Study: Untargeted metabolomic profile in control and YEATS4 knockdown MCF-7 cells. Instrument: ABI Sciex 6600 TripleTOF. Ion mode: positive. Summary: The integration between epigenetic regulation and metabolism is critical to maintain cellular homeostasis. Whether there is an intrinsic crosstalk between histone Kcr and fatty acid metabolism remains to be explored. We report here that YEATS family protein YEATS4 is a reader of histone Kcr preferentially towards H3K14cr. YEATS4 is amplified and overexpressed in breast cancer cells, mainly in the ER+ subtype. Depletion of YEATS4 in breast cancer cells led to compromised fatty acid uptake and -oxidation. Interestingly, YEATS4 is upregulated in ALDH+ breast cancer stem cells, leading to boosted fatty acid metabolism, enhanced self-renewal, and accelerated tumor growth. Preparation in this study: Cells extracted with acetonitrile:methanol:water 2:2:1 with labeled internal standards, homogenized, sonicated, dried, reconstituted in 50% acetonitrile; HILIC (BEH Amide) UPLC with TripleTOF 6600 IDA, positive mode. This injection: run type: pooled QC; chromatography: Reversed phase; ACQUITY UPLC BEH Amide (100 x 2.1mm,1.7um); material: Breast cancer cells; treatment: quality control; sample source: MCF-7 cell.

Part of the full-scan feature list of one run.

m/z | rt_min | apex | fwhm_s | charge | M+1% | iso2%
889.262 | 5.08 | 1.0e4 | 2 | - | - | -
534.698 | 5.08 | 1.5e3 | 8 | - | - | -
617.386 | 5.09 | 1.1e4 | 5 | 1 | 30 | 7
655.343 | 5.09 | 1.1e4 | 4 | 1 | 33 | 13
514.721 | 5.09 | 6.8e3 | 11 | - | - | -
378.800 | 5.09 | 3.7e3 | 10 | - | - | -
278.839 | 5.09 | 3.0e3 | 10 | - | - | -
774.672 | 5.09 | 2.8e3 | 4 | - | - | -
814.614 | 5.09 | 2.7e3 | 10 | 1 | 36 | 61
454.716 | 5.09 | 2.0e3 | 10 | - | - | -
795.635 | 5.09 | 1.5e3 | 6 | - | - | -
695.666 | 5.09 | 1.5e3 | 4 | - | - | -
86.911 | 5.09 | 1.5e3 | 7 | - | - | -
576.726 | 5.11 | 1.1e4 | 10 | 1 | 11 | 47
376.802 | 5.11 | 9.2e3 | 10 | - | - | -
414.760 | 5.11 | 9.1e3 | 11 | - | - | -
676.687 | 5.11 | 6.0e3 | 10 | 1 | 28 | 58
476.762 | 5.11 | 5.9e3 | 10 | - | - | -
370.767 | 5.11 | 4.7e3 | 10 | - | - | -
452.715 | 5.11 | 4.6e3 | 10 | - | - | -
84.913 | 5.11 | 4.4e3 | 7 | - | - | -
776.655 | 5.11 | 3.5e3 | 8 | - | - | -
516.717 | 5.11 | 3.4e3 | 11 | - | - | -
616.678 | 5.11 | 2.5e3 | 10 | - | - | -
876.610 | 5.11 | 2.4e3 | 3 | - | - | -
778.646 | 5.11 | 2.3e3 | 10 | 1 | 32 | -
646.683 | 5.11 | 2.2e3 | 4 | - | - | -
878.605 | 5.11 | 1.8e3 | 10 | - | - | -
645.685 | 5.11 | 1.7e3 | 10 | - | - | -
745.649 | 5.11 | 1.6e3 | 9 | - | - | -
1059.376 | 5.12 | 1.5e3 | 3 | - | - | -
252.928 | 5.13 | 1.5e3 | 17 | - | - | -
218.146 | 5.14 | 9.4e3 | 4 | 1 | 12 | -
309.149 | 5.14 | 3.1e3 | 17 | 1 | 19 | -
192.108 | 5.14 | 1.8e3 | 4 | - | - | -
102.094 | 5.15 | 5.3e3 | 20 | - | - | -
713.269 | 5.15 | 4.6e3 | 4 | 1 | 48 | 10
204.130 | 5.17 | 7.0e3 | 17 | - | - | -
168.082 | 5.17 | 6.1e3 | 6 | - | - | -
188.080 | 5.17 | 4.3e3 | 11 | - | - | -
95.063 | 5.17 | 3.1e3 | 6 | - | - | -
228.106 | 5.17 | 2.7e3 | 3 | - | - | -
798.327 | 5.17 | 2.4e3 | 3 | 2 | 83 | -
166.091 | 5.18 | 2.5e3 | 7 | - | - | -
555.094 | 5.18 | 2.1e3 | 4 | - | - | -
554.290 | 5.18 | 1.7e3 | 3 | 1 | 24 | -
267.119 | 5.18 | 1.7e3 | 3 | - | - | -
285.130 | 5.18 | 1.6e3 | 3 | - | - | -
217.126 | 5.19 | 1.1e4 | 5 | - | - | -
248.158 | 5.19 | 3.5e3 | 4 | 1 | 13 | -
258.118 | 5.19 | 3.4e3 | 3 | - | - | -
296.075 | 5.19 | 3.0e3 | 3 | - | - | -
577.684 | 5.19 | 1.7e3 | 3 | 2 | 65 | -
152.075 | 5.22 | 2.6e3 | 15 | - | - | -
607.212 | 5.22 | 1.9e3 | 4 | 1 | 28 | 21
144.106 | 5.23 | 7.6e3 | 4 | 1 | 8 | -
449.235 | 5.23 | 2.9e3 | 3 | - | - | -
531.300 | 5.23 | 2.3e3 | 5 | 1 | 25 | 9
841.300 | 5.23 | 2.2e3 | 4 | 1 | 39 | 23
569.255 | 5.23 | 1.8e3 | 4 | 1 | 42 | -
320.176 | 5.24 | 1.6e3 | 4 | - | - | -
182.087 | 5.25 | 5.1e3 | 17 | 1 | 11 | -
71.953 | 5.25 | 2.4e3 | 22 | - | - | -
288.213 | 5.25 | 2.4e3 | 8 | 1 | 13 | -
165.060 | 5.27 | 4.1e3 | 16 | - | - | -
207.104 | 5.27 | 2.4e3 | 4 | - | - | -
208.177 | 5.27 | 1.8e3 | 22 | - | - | -
118.089 | 5.28 | 1.4e4 | 18 | - | - | -
241.163 | 5.28 | 7.6e3 | 23 | - | - | -
150.062 | 5.28 | 3.6e3 | 16 | - | - | -
455.220 | 5.29 | 2.3e3 | 4 | - | - | -
577.683 | 5.29 | 1.5e3 | 5 | 2 | 51 | -
748.786 | 5.31 | 8.1e3 | 3 | 2 | 72 | -
729.809 | 5.31 | 7.4e3 | 4 | 2 | 71 | -
148.047 | 5.31 | 6.4e3 | 17 | - | - | -
140.006 | 5.31 | 3.5e3 | 18 | - | - | -
456.335 | 5.31 | 3.4e3 | 9 | 1 | 25 | -
988.515 | 5.31 | 2.9e3 | 3 | 1 | 57 | -
133.036 | 5.31 | 2.7e3 | 12 | - | - | -
217.115 | 5.31 | 2.0e3 | 5 | - | - | -
130.089 | 5.31 | 1.9e3 | 5 | - | - | -
740.799 | 5.31 | 1.8e3 | 4 | 2 | 65 | -
71.070 | 5.31 | 1.6e3 | 15 | - | - | -
536.186 | 5.31 | 1.5e3 | 22 | - | - | -
98.978 | 5.32 | 1.3e4 | 21 | - | - | -
129.069 | 5.32 | 1.7e3 | 4 | - | - | -
408.213 | 5.32 | 1.6e3 | 3 | - | - | -
244.101 | 5.32 | 1.6e3 | 3 | - | - | -
741.779 | 5.33 | 8.5e3 | 3 | 2 | 67 | -
807.857 | 5.33 | 8.2e3 | 4 | 2 | 76 | -
136.066 | 5.33 | 6.3e3 | 10 | - | - | -
826.834 | 5.33 | 5.8e3 | 4 | 2 | 80 | -
289.059 | 5.33 | 4.7e3 | 10 | 1 | 16 | 6
250.996 | 5.33 | 4.6e3 | 9 | - | - | -
305.136 | 5.33 | 4.3e3 | 16 | 1 | 21 | -
123.059 | 5.33 | 3.8e3 | 13 | - | - | -
389.217 | 5.33 | 2.6e3 | 4 | - | - | -
295.139 | 5.33 | 2.5e3 | 3 | - | - | -
327.019 | 5.33 | 1.6e3 | 13 | - | - | -
818.851 | 5.33 | 1.6e3 | 3 | 2 | 87 | -
722.802 | 5.35 | 1.4e4 | 3 | 2 | 58 | -
606.195 | 5.35 | 4.1e3 | 4 | 2 | 52 | -
733.789 | 5.35 | 2.8e3 | 3 | 2 | 68 | -
378.147 | 5.35 | 2.1e3 | 4 | 1 | 41 | -
587.218 | 5.36 | 1.3e4 | 3 | 2 | 53 | -
245.158 | 5.36 | 7.6e3 | 4 | 1 | 12 | -
1135.473 | 5.36 | 6.1e3 | 3 | 1 | 47 | 25
438.191 | 5.36 | 3.6e3 | 3 | - | - | -
936.492 | 5.36 | 2.8e3 | 3 | 1 | 45 | 21
714.811 | 5.36 | 2.7e3 | 4 | 2 | 73 | -
128.074 | 5.36 | 2.5e3 | 10 | - | - | -
703.820 | 5.36 | 2.4e3 | 4 | 2 | 66 | -
598.208 | 5.36 | 2.1e3 | 3 | 2 | 55 | -
1066.375 | 5.36 | 2.1e3 | 3 | - | - | -
494.294 | 5.36 | 1.7e3 | 4 | - | - | -
256.078 | 5.38 | 6.9e3 | 3 | - | - | -
502.125 | 5.38 | 6.6e3 | 3 | 1 | 25 | -
92.018 | 5.38 | 6.2e3 | 3 | - | - | -
156.081 | 5.38 | 3.3e3 | 7 | - | - | -
234.141 | 5.38 | 3.1e3 | 3 | - | - | -
184.079 | 5.38 | 3.1e3 | 12 | - | - | -
160.101 | 5.38 | 3.0e3 | 9 | - | - | -
579.229 | 5.38 | 2.9e3 | 3 | - | - | -
1097.515 | 5.38 | 2.8e3 | 3 | 1 | 50 | 17
386.128 | 5.38 | 2.6e3 | 3 | - | - | -
375.111 | 5.38 | 2.5e3 | 5 | 1 | 20 | -
626.279 | 5.38 | 2.2e3 | 3 | - | - | -
161.097 | 5.38 | 2.1e3 | 3 | - | - | -
213.130 | 5.38 | 2.1e3 | 12 | - | - | -
198.095 | 5.38 | 2.0e3 | 3 | - | - | -
144.069 | 5.38 | 1.9e3 | 3 | - | - | -
369.226 | 5.38 | 1.8e3 | 5 | - | - | -
446.153 | 5.38 | 1.8e3 | 6 | 1 | 25 | -
558.093 | 5.38 | 1.7e3 | 3 | - | - | -
225.072 | 5.38 | 1.6e3 | 3 | - | - | -
898.537 | 5.38 | 1.5e3 | 3 | - | - | -
68.051 | 5.39 | 1.2e4 | 3 | - | - | -
443.231 | 5.39 | 4.1e3 | 3 | - | - | -
481.189 | 5.39 | 3.2e3 | 3 | - | - | -
155.085 | 5.39 | 3.1e3 | 3 | - | - | -
353.082 | 5.39 | 3.1e3 | 3 | - | - | -
175.124 | 5.39 | 3.0e3 | 5 | - | - | -
335.108 | 5.39 | 1.8e3 | 3 | - | - | -
217.057 | 5.40 | 1.2e4 | 3 | - | - | -
188.028 | 5.40 | 5.0e3 | 4 | - | - | -
128.005 | 5.40 | 3.9e3 | 3 | - | - | -
464.279 | 5.40 | 3.0e3 | 4 | - | - | -
169.033 | 5.40 | 1.9e3 | 4 | - | - | -
143.121 | 5.42 | 2.7e3 | 4 | - | - | -
301.114 | 5.43 | 1.3e4 | 3 | - | - | -
215.146 | 5.43 | 4.3e3 | 21 | - | - | -
87.058 | 5.43 | 3.8e3 | 4 | - | - | -
178.091 | 5.43 | 3.5e3 | 4 | - | - | -
402.174 | 5.43 | 3.0e3 | 3 | - | - | -
295.113 | 5.43 | 2.5e3 | 3 | 1 | 21 | -
454.167 | 5.43 | 1.8e3 | 5 | - | - | -
303.114 | 5.43 | 1.6e3 | 3 | - | - | -
525.304 | 5.44 | 1.4e4 | 3 | 1 | 19 | -
432.189 | 5.44 | 1.1e4 | 4 | - | - | -
825.415 | 5.44 | 1.0e4 | 3 | 1 | 35 | 20
131.682 | 5.44 | 1.0e4 | 5 | 1 | 15 | -
285.139 | 5.44 | 1.0e4 | 4 | - | - | -
694.340 | 5.44 | 8.2e3 | 3 | 1 | 26 | -
212.041 | 5.44 | 7.0e3 | 3 | - | - | -
394.233 | 5.44 | 6.4e3 | 2 | 1 | 20 | -
330.151 | 5.44 | 5.1e3 | 3 | 1 | 12 | -
259.082 | 5.44 | 3.4e3 | 3 | - | - | -
230.052 | 5.44 | 2.6e3 | 3 | - | - | -
809.438 | 5.44 | 2.5e3 | 3 | 1 | 41 | -
678.362 | 5.44 | 2.2e3 | 3 | 1 | 37 | -
88.088 | 5.44 | 1.9e3 | 3 | - | - | -
152.027 | 5.45 | 5.5e3 | 5 | - | - | -
416.211 | 5.45 | 5.4e3 | 4 | - | - | -
269.049 | 5.45 | 4.4e3 | 4 | - | - | -
307.006 | 5.45 | 2.2e3 | 2 | - | - | -
610.210 | 5.45 | 2.0e3 | 5 | - | - | -
536.183 | 5.45 | 1.8e3 | 5 | - | - | -
115.053 | 5.46 | 5.6e3 | 5 | - | - | -
91.060 | 5.46 | 5.6e3 | 6 | - | - | -
207.996 | 5.46 | 2.6e3 | 5 | - | - | -
158.122 | 5.46 | 6.5e3 | 4 | - | - | -
205.093 | 5.46 | 4.6e3 | 20 | - | - | -
204.130 | 5.46 | 2.3e3 | 3 | - | - | -
189.130 | 5.47 | 1.1e4 | 3 | - | - | -
351.084 | 5.48 | 1.5e4 | 3 | - | - | -
84.046 | 5.48 | 1.1e4 | 3 | - | - | -
176.046 | 5.48 | 6.1e3 | 4 | - | - | -
147.081 | 5.48 | 5.8e3 | 3 | - | - | -
345.261 | 5.48 | 4.8e3 | 2 | - | - | -
174.013 | 5.48 | 4.3e3 | 3 | - | - | -
70.066 | 5.48 | 3.9e3 | 3 | - | - | -
720.865 | 5.48 | 3.8e3 | 2 | - | - | -
277.081 | 5.48 | 3.2e3 | 2 | - | - | -
738.172 | 5.48 | 2.0e3 | 2 | - | - | -
900.422 | 5.48 | 2.0e3 | 3 | - | - | -
449.241 | 5.48 | 2.0e3 | 3 | - | - | -
255.035 | 5.48 | 1.9e3 | 3 | - | - | -
447.131 | 5.49 | 1.2e4 | 3 | - | - | -
180.009 | 5.49 | 6.5e3 | 3 | - | - | -
175.124 | 5.49 | 2.4e3 | 2 | - | - | -
122.073 | 5.49 | 2.2e3 | 3 | - | - | -
156.082 | 5.49 | 2.1e3 | 3 | - | - | -
110.075 | 5.49 | 2.0e3 | 2 | - | - | -
335.107 | 5.51 | 1.5e4 | 4 | - | - | -
411.051 | 5.51 | 1.5e4 | 2 | - | - | -
291.986 | 5.52 | 1.1e4 | 3 | - | - | -
223.996 | 5.52 | 9.6e3 | 3 | - | - | -
168.951 | 5.52 | 6.5e3 | 3 | - | - | -
321.998 | 5.54 | 1.4e4 | 8 | - | - | -
410.055 | 5.54 | 1.4e4 | 7 | - | - | -
256.024 | 5.54 | 1.1e4 | 5 | - | - | -
455.999 | 5.54 | 6.4e3 | 3 | - | - | -
62.983 | 5.54 | 6.1e3 | 10 | - | - | -
325.146 | 5.54 | 5.2e3 | 3 | - | - | -
356.926 | 5.54 | 4.8e3 | 3 | - | - | -
400.919 | 5.54 | 4.0e3 | 3 | - | - | -
620.013 | 5.54 | 3.7e3 | 7 | - | - | -
538.006 | 5.54 | 3.7e3 | 3 | - | - | -
361.992 | 5.54 | 3.5e3 | 3 | - | - | -
657.074 | 5.54 | 3.2e3 | 8 | - | - | -
404.004 | 5.55 | 9.1e3 | 7 | - | - | -
216.030 | 5.55 | 4.7e3 | 7 | - | - | -
812.933 | 5.55 | 3.2e3 | 7 | - | - | -
705.980 | 5.55 | 2.7e3 | 7 | - | - | -
266.107 | 5.56 | 1.5e4 | 5 | - | - | -
462.049 | 5.56 | 1.4e4 | 7 | - | - | -
486.011 | 5.56 | 1.1e4 | 7 | - | - | -
738.084 | 5.56 | 9.8e3 | 6 | 1 | 29 | -
604.457 | 5.56 | 8.9e3 | 6 | 2 | 42 | -
790.076 | 5.56 | 8.4e3 | 5 | 1 | 35 | -
820.088 | 5.56 | 7.9e3 | 5 | - | - | -
902.095 | 5.56 | 6.8e3 | 4 | - | - | -
563.452 | 5.56 | 6.7e3 | 7 | - | - | -
430.119 | 5.56 | 6.6e3 | 4 | - | - | -
594.507 | 5.56 | 5.7e3 | 5 | - | - | -
698.446 | 5.56 | 5.5e3 | 6 | - | - | -
380.042 | 5.56 | 5.3e3 | 7 | - | - | -
582.526 | 5.56 | 5.2e3 | 4 | 2 | 60 | -
452.104 | 5.56 | 4.6e3 | 4 | - | - | -
524.483 | 5.56 | 4.3e3 | 5 | - | - | -
997.451 | 5.56 | 4.3e3 | 4 | 2 | 112 | -
565.487 | 5.56 | 4.2e3 | 4 | - | - | -
606.490 | 5.56 | 4.2e3 | 5 | - | - | -
348.114 | 5.56 | 4.0e3 | 3 | - | - | -
481.445 | 5.56 | 3.8e3 | 6 | - | - | -
1066.107 | 5.56 | 3.6e3 | 4 | - | - | -
594.133 | 5.56 | 3.5e3 | 3 | - | - | -
792.434 | 5.56 | 3.3e3 | 5 | - | - | -
700.478 | 5.56 | 3.1e3 | 4 | - | - | -
710.426 | 5.56 | 2.9e3 | 6 | - | - | -
495.459 | 5.56 | 2.6e3 | 5 | - | - | -
536.463 | 5.56 | 2.2e3 | 6 | - | - | -
656.074 | 5.57 | 1.3e4 | 4 | - | - | -
592.475 | 5.57 | 1.2e4 | 6 | - | - | -
626.063 | 5.57 | 1.2e4 | 5 | 1 | 24 | -
974.969 | 5.57 | 1.0e4 | 6 | - | - | -
708.069 | 5.57 | 9.3e3 | 5 | 1 | 32 | -
645.462 | 5.57 | 8.2e3 | 6 | - | - | -
809.474 | 5.57 | 7.8e3 | 5 | - | - | -
903.462 | 5.57 | 5.2e3 | 5 | - | - | -
770.506 | 5.57 | 4.5e3 | 4 | - | - | -
688.496 | 5.57 | 4.2e3 | 5 | 2 | 77 | -
553.502 | 5.57 | 4.2e3 | 5 | - | - | -
679.541 | 5.57 | 4.0e3 | 4 | - | - | -
954.089 | 5.57 | 4.0e3 | 4 | - | - | -
1090.939 | 5.57 | 3.9e3 | 4 | - | - | -
635.508 | 5.57 | 3.9e3 | 3 | - | - | -
353.016 | 5.57 | 3.7e3 | 8 | - | - | -
659.473 | 5.57 | 3.4e3 | 5 | - | - | -
717.519 | 5.57 | 3.4e3 | 4 | - | - | -
874.441 | 5.57 | 3.3e3 | 5 | - | - | -
1036.101 | 5.57 | 3.3e3 | 4 | - | - | -
618.468 | 5.57 | 2.7e3 | 4 | - | - | -
1061.923 | 5.57 | 2.6e3 | 3 | - | - | -
811.956 | 5.57 | 2.6e3 | 7 | - | - | -
130.961 | 5.57 | 2.5e3 | 10 | - | - | -
669.421 | 5.57 | 2.3e3 | 6 | - | - | -
908.023 | 5.59 | 1.5e4 | 4 | 1 | 33 | -
580.495 | 5.59 | 1.4e4 | 5 | 2 | 47 | -
961.004 | 5.59 | 1.4e4 | 4 | 2 | 59 | -
896.045 | 5.59 | 1.4e4 | 4 | 1 | 28 | -
1195.044 | 5.59 | 1.4e4 | 4 | 1 | 40 | -
703.505 | 5.59 | 1.4e4 | 4 | - | - | -
756.491 | 5.59 | 1.4e4 | 5 | - | - | -
1002.012 | 5.59 | 1.4e4 | 4 | 2 | 60 | -
931.985 | 5.59 | 1.4e4 | 4 | 1 | 28 | -
539.492 | 5.59 | 1.3e4 | 5 | - | - | -
391.009 | 5.59 | 1.3e4 | 6 | - | - | -
674.482 | 5.59 | 1.2e4 | 5 | 2 | 67 | -
633.480 | 5.59 | 1.2e4 | 5 | 2 | 40 | -
715.485 | 5.59 | 1.2e4 | 5 | - | - | -
732.527 | 5.59 | 1.2e4 | 4 | 2 | 61 | -
1043.013 | 5.59 | 1.2e4 | 4 | - | - | -
742.999 | 5.59 | 1.2e4 | 6 | - | - | -
855.036 | 5.59 | 1.1e4 | 4 | 2 | 64 | -
1160.965 | 5.59 | 1.1e4 | 5 | 1 | 43 | 31
797.494 | 5.59 | 1.1e4 | 4 | 2 | 48 | -
1171.085 | 5.59 | 1.1e4 | 4 | 1 | 47 | -
785.508 | 5.59 | 1.0e4 | 4 | - | - | -
838.496 | 5.59 | 1.0e4 | 4 | 2 | 54 | -
1013.994 | 5.59 | 1.0e4 | 4 | 2 | 63 | -
978.053 | 5.59 | 1.0e4 | 4 | 1 | 44 | -
984.968 | 5.59 | 1.0e4 | 4 | 1 | 37 | -
879.500 | 5.59 | 9.8e3 | 4 | - | - | -
943.966 | 5.59 | 9.4e3 | 5 | 2 | 71 | -
949.526 | 5.59 | 9.3e3 | 4 | - | - | -
1084.017 | 5.59 | 9.1e3 | 4 | - | - | -
990.027 | 5.59 | 9.1e3 | 4 | 2 | 67 | -
1095.996 | 5.59 | 8.9e3 | 4 | - | - | -
920.503 | 5.59 | 8.8e3 | 4 | - | - | -
1025.972 | 5.59 | 8.8e3 | 4 | 1 | 31 | -
768.471 | 5.59 | 8.6e3 | 6 | 2 | 58 | -
1033.014 | 5.59 | 8.6e3 | 4 | 1 | 38 | -
1107.978 | 5.59 | 8.5e3 | 4 | - | - | -
937.542 | 5.59 | 7.6e3 | 3 | - | - | -
1166.021 | 5.59 | 7.5e3 | 4 | - | - | -
1066.972 | 5.59 | 7.0e3 | 4 | 2 | 86 | -
932.487 | 5.59 | 6.8e3 | 4 | 2 | 57 | -
896.543 | 5.59 | 6.7e3 | 4 | 2 | 61 | -
802.052 | 5.59 | 6.6e3 | 3 | 2 | 92 | -
973.490 | 5.59 | 6.5e3 | 5 | 2 | 170 | -
1043.515 | 5.59 | 6.5e3 | 3 | - | - | -
872.083 | 5.59 | 6.4e3 | 5 | - | - | -
1189.985 | 5.59 | 6.2e3 | 4 | 2 | 73 | -
1125.021 | 5.59 | 6.0e3 | 3 | - | - | -
862.458 | 5.59 | 5.9e3 | 5 | 2 | 63 | -
1037.953 | 5.59 | 5.9e3 | 5 | 1 | 49 | -
1178.001 | 5.59 | 5.8e3 | 3 | 2 | 94 | -
1148.982 | 5.59 | 5.7e3 | 4 | 2 | 92 | -
597.534 | 5.59 | 5.5e3 | 4 | - | - | -
780.452 | 5.59 | 5.4e3 | 6 | 2 | 59 | -
556.530 | 5.59 | 5.4e3 | 4 | - | - | -
1113.541 | 5.59 | 5.3e3 | 3 | 2 | 164 | -
676.517 | 5.59 | 5.1e3 | 4 | - | - | -
1026.475 | 5.59 | 5.1e3 | 4 | - | - | -
674.980 | 5.59 | 5.1e3 | 6 | - | - | -
720.546 | 5.59 | 5.0e3 | 4 | - | - | -
907.012 | 5.59 | 5.0e3 | 4 | - | - | -
1096.499 | 5.59 | 4.8e3 | 4 | - | - | -
1166.521 | 5.59 | 4.6e3 | 3 | - | - | -
761.548 | 5.59 | 4.5e3 | 4 | - | - | -
638.539 | 5.59 | 4.4e3 | 4 | - | - | -
1137.503 | 5.59 | 4.4e3 | 4 | 2 | 147 | -
1019.550 | 5.59 | 4.1e3 | 3 | - | - | -
1108.475 | 5.59 | 4.1e3 | 4 | - | - | -
647.491 | 5.59 | 4.0e3 | 5 | - | - | -
956.448 | 5.59 | 4.0e3 | 5 | 2 | 76 | -
1142.063 | 5.59 | 3.8e3 | 3 | - | - | -
729.498 | 5.59 | 3.7e3 | 4 | - | - | -
758.523 | 5.59 | 3.7e3 | 3 | - | - | -
1154.540 | 5.59 | 3.5e3 | 3 | - | - | -
966.063 | 5.59 | 3.4e3 | 3 | - | - | -
268.189 | 5.59 | 3.2e3 | 3 | - | - | -
301.153 | 5.59 | 2.8e3 | 15 | - | - | -
762.911 | 5.59 | 2.8e3 | 7 | - | - | -
509.011 | 5.59 | 2.6e3 | 7 | - | - | -
555.020 | 5.59 | 2.3e3 | 4 | - | - | -
1078.957 | 5.60 | 1.5e4 | 4 | 1 | 32 | 25
622.977 | 5.60 | 1.5e4 | 6 | 1 | 20 | -
996.950 | 5.60 | 1.4e4 | 6 | 1 | 33 | -
779.952 | 5.60 | 1.4e4 | 6 | 1 | 22 | -
540.970 | 5.60 | 1.4e4 | 6 | - | - | -
468.965 | 5.60 | 1.4e4 | 6 | 2 | 28 | -
656.941 | 5.60 | 1.3e4 | 6 | - | - | -
697.944 | 5.60 | 1.3e4 | 6 | 1 | 25 | -
615.938 | 5.60 | 1.3e4 | 6 | - | - | -
951.007 | 5.60 | 1.3e4 | 5 | 1 | 32 | -
820.955 | 5.60 | 1.2e4 | 6 | 2 | 57 | -
533.932 | 5.60 | 1.2e4 | 6 | - | - | -
902.962 | 5.60 | 1.1e4 | 5 | 1 | 25 | -
891.479 | 5.60 | 1.0e4 | 4 | 2 | 129 | -
867.517 | 5.60 | 9.7e3 | 4 | - | - | -
686.465 | 5.60 | 9.4e3 | 5 | 2 | 52 | -
510.469 | 5.60 | 8.8e3 | 7 | 2 | 47 | -
727.465 | 5.60 | 7.9e3 | 5 | - | - | -
873.941 | 5.60 | 7.4e3 | 6 | 1 | 40 | -
1056.978 | 5.60 | 7.2e3 | 6 | - | - | -
955.946 | 5.60 | 7.2e3 | 5 | - | - | -
227.999 | 5.60 | 6.6e3 | 8 | - | - | -
825.006 | 5.60 | 6.6e3 | 5 | - | - | -
1031.530 | 5.60 | 6.2e3 | 4 | - | - | -
427.962 | 5.60 | 5.8e3 | 6 | - | - | -
1184.928 | 5.60 | 5.5e3 | 6 | - | - | -
1131.941 | 5.60 | 5.3e3 | 4 | - | - | -
1119.961 | 5.60 | 5.1e3 | 4 | 2 | 77 | -
739.449 | 5.60 | 5.1e3 | 6 | 2 | 68 | -
915.444 | 5.60 | 4.7e3 | 5 | 2 | 86 | -
1102.922 | 5.60 | 4.6e3 | 6 | - | - | -
985.473 | 5.60 | 4.5e3 | 4 | - | - | -
1008.932 | 5.60 | 4.4e3 | 4 | - | - | -
1034.990 | 5.60 | 4.1e3 | 5 | - | - | -
952.986 | 5.60 | 4.1e3 | 6 | - | - | -
984.102 | 5.60 | 4.1e3 | 5 | - | - | -
1161.468 | 5.60 | 4.0e3 | 4 | 2 | 119 | -
1049.934 | 5.60 | 4.0e3 | 4 | - | - | -
916.925 | 5.60 | 3.7e3 | 7 | - | - | -
451.927 | 5.60 | 3.6e3 | 7 | - | - | -
1038.451 | 5.60 | 3.4e3 | 4 | 2 | 82 | -
1079.455 | 5.60 | 3.4e3 | 4 | 2 | 138 | -
1172.948 | 5.60 | 3.0e3 | 3 | - | - | -
